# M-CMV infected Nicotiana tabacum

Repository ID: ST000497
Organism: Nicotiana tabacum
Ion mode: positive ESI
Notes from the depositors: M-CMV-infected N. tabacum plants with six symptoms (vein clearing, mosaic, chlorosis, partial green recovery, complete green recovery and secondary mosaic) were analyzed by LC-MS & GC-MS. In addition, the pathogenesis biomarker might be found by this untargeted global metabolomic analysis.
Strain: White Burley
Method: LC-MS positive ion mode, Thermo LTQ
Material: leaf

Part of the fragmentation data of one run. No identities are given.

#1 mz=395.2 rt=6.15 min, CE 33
m/z 153.0|100, 264.4|8, 265.1|23

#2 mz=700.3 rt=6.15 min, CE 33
m/z 269.0|6, 339.4|5, 357.3|51, 358.5|6, 375.2|5, 411.7|6, 429.3|100, 430.3|16, 518.5|5, 680.9|24, 681.6|56, 682.6|21, 683.5|9

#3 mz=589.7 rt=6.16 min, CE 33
m/z 289.3|4, 306.2|7, 421.4|30, 422.4|6, 477.4|100, 478.4|26, 529.5|24, 530.5|10, 533.5|94, 534.6|32

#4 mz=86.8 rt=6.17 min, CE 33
m/z 86.0|10, 86.9|100

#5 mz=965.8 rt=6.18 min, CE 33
m/z 519.5|7, 681.5|100, 682.5|29, 687.6|42, 688.6|12, 803.9|9, 804.9|4

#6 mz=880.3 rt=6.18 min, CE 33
m/z 287.0|41, 355.1|12, 463.4|12, 577.9|21, 578.9|31, 579.7|100, 594.5|13, 597.8|15, 599.0|21, 599.9|18, 601.6|42, 602.7|48, 603.8|22, 605.7|20, 606.9|26, 607.8|74, 793.7|13, 833.7|23, 843.6|33, 844.6|13, 861.0|13, 861.6|31

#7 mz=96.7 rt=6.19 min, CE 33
m/z 95.9|100, 96.8|28

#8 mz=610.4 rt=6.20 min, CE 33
m/z 263.3|7, 313.3|100, 337.4|58, 355.2|10, 575.6|76, 593.0|5, 593.6|16

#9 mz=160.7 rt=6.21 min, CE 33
m/z 127.9|13, 129.0|100, 143.0|20, 144.0|10

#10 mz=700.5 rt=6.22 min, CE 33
m/z 357.4|20, 429.3|45, 430.5|5, 681.5|16, 682.7|16, 683.5|100

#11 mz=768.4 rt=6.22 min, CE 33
m/z 337.3|6, 489.5|6, 523.7|6, 571.6|25, 589.6|100, 733.6|7

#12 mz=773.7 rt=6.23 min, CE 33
m/z 493.4|100, 494.5|21, 495.5|34, 496.4|9, 519.4|42, 520.5|12, 521.4|40, 522.5|9

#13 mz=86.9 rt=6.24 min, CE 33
m/z 68.9|1, 86.8|100

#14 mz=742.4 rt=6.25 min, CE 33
m/z 215.2|6, 233.2|17, 307.4|36, 313.4|64, 469.6|7, 545.6|49, 563.0|41, 563.6|100, 707.6|10, 723.6|4, 725.0|6

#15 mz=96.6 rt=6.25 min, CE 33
m/z 95.8|100, 97.0|41

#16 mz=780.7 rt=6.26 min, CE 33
m/z 481.5|29, 483.5|24, 500.5|21, 501.7|22, 502.7|32, 504.8|26, 507.6|76, 509.6|46, 520.2|30, 521.7|38, 522.7|54, 523.6|22, 535.8|20, 540.8|31, 541.7|19, 593.8|22, 743.4|27, 744.5|49, 745.6|100, 761.0|53, 762.3|56, 763.4|21

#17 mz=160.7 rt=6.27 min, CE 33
m/z 127.8|7, 128.9|100, 143.0|12, 144.1|8

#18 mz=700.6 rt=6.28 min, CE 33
m/z 357.3|55, 358.3|5, 375.3|13, 385.4|4, 429.3|98, 430.4|20, 519.0|9, 519.6|8, 536.7|5, 537.6|9, 681.0|20, 681.7|97, 682.9|49, 683.6|100

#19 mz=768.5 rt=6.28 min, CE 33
m/z 311.3|8, 335.4|12, 571.7|30, 589.6|100, 733.7|5

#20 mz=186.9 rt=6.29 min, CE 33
m/z 88.0|4, 150.9|10, 154.0|14, 155.0|35, 168.1|22, 169.0|100, 170.1|14

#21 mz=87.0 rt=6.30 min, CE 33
m/z 86.9|100

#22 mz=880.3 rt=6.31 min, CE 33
m/z 287.1|14, 597.2|9, 601.6|100, 602.6|99, 603.7|11, 619.6|13, 625.6|9, 790.9|5, 793.4|5, 813.7|5, 833.4|12, 834.4|12, 860.2|11, 861.3|32, 862.3|6

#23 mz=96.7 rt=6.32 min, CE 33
m/z 68.9|1, 96.9|100

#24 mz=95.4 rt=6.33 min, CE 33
m/z 94.9|81, 95.9|100

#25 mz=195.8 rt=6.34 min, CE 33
m/z 162.9|8, 163.8|100, 181.7|4

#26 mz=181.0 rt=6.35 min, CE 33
m/z 133.0|59, 134.0|100, 135.0|20, 148.4|13, 149.0|37, 161.9|6, 162.9|36

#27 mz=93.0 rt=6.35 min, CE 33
m/z 57.9|1, 60.7|5, 73.0|1, 75.1|1, 80.9|2, 92.8|100

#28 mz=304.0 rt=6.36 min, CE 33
m/z 199.1|22, 286.2|14, 286.8|100

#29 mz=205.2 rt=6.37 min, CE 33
m/z 169.0|10, 170.0|31, 186.1|51, 187.0|100, 187.8|5

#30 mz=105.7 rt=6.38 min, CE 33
m/z 59.0|1, 59.9|5, 72.9|5, 74.0|1, 77.0|2, 86.3|2, 87.1|5, 87.9|5, 88.9|2, 105.9|100

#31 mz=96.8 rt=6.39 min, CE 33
m/z 69.0|1, 96.9|100

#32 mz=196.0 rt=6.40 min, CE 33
m/z 163.9|100

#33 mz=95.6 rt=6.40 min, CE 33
m/z 94.9|100, 95.8|88

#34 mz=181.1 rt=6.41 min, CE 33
m/z 132.4|15, 133.1|56, 134.1|100, 135.0|23, 149.0|15, 162.1|7, 163.0|30, 164.1|5

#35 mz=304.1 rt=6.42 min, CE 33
m/z 199.0|21, 286.2|15, 286.8|100

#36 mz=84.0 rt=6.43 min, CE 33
m/z 83.9|100

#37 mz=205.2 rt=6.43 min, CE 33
m/z 169.1|10, 170.0|26, 186.1|52, 187.1|100, 187.9|5

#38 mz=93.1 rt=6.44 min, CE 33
m/z 60.9|2, 76.0|1, 92.9|100

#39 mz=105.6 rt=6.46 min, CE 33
m/z 60.0|4, 72.8|7, 77.0|1, 86.9|4, 88.0|9, 89.0|4, 105.8|100

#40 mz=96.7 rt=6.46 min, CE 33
m/z 68.9|1, 96.9|100

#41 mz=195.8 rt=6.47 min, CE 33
m/z 163.8|100

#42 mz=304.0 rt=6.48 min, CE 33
m/z 199.1|17, 286.8|100

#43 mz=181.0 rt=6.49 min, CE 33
m/z 131.9|4, 133.0|61, 134.0|100, 135.0|19, 149.0|7, 161.9|5, 163.0|30

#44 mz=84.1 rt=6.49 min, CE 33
m/z 74.0|1, 83.8|100

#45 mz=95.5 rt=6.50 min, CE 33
m/z 94.8|100, 95.9|83

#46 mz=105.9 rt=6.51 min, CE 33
m/z 59.9|2, 72.9|8, 74.0|1, 76.9|1, 86.9|6, 87.9|14, 89.0|7, 106.0|100

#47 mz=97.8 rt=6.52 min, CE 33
m/z 54.9|2, 68.8|2, 78.9|1, 97.8|100

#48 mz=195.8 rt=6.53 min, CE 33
m/z 163.8|100, 181.8|5

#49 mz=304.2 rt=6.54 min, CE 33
m/z 199.1|18, 286.8|100

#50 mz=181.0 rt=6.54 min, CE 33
m/z 133.0|60, 134.0|100, 135.0|22, 148.8|9, 162.0|6, 163.0|31

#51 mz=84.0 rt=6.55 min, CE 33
m/z 82.9|2, 83.8|100

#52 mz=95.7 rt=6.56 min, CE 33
m/z 67.9|1, 95.8|100

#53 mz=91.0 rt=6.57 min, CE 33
m/z 89.9|100, 90.9|19

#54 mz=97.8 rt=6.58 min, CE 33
m/z 54.8|1, 69.0|2, 97.9|100

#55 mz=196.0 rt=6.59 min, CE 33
m/z 163.9|100, 181.8|4

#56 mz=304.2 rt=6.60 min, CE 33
m/z 199.1|24, 286.4|30, 287.0|100

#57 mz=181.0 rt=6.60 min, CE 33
m/z 132.1|5, 133.0|60, 134.0|100, 135.0|19, 148.9|9, 162.2|7, 162.9|29

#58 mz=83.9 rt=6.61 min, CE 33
m/z 54.9|1, 65.9|1, 83.8|100

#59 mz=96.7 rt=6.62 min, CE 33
m/z 55.0|1, 68.9|1, 96.9|100

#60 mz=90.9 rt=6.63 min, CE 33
m/z 89.9|100, 90.8|21

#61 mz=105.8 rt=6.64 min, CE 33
m/z 58.0|1, 59.7|3, 72.9|15, 76.9|6, 86.9|8, 88.0|17, 89.0|11, 106.0|100

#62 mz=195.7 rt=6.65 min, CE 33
m/z 163.2|12, 163.9|100, 181.7|6

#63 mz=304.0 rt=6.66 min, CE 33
m/z 199.0|18, 286.8|100
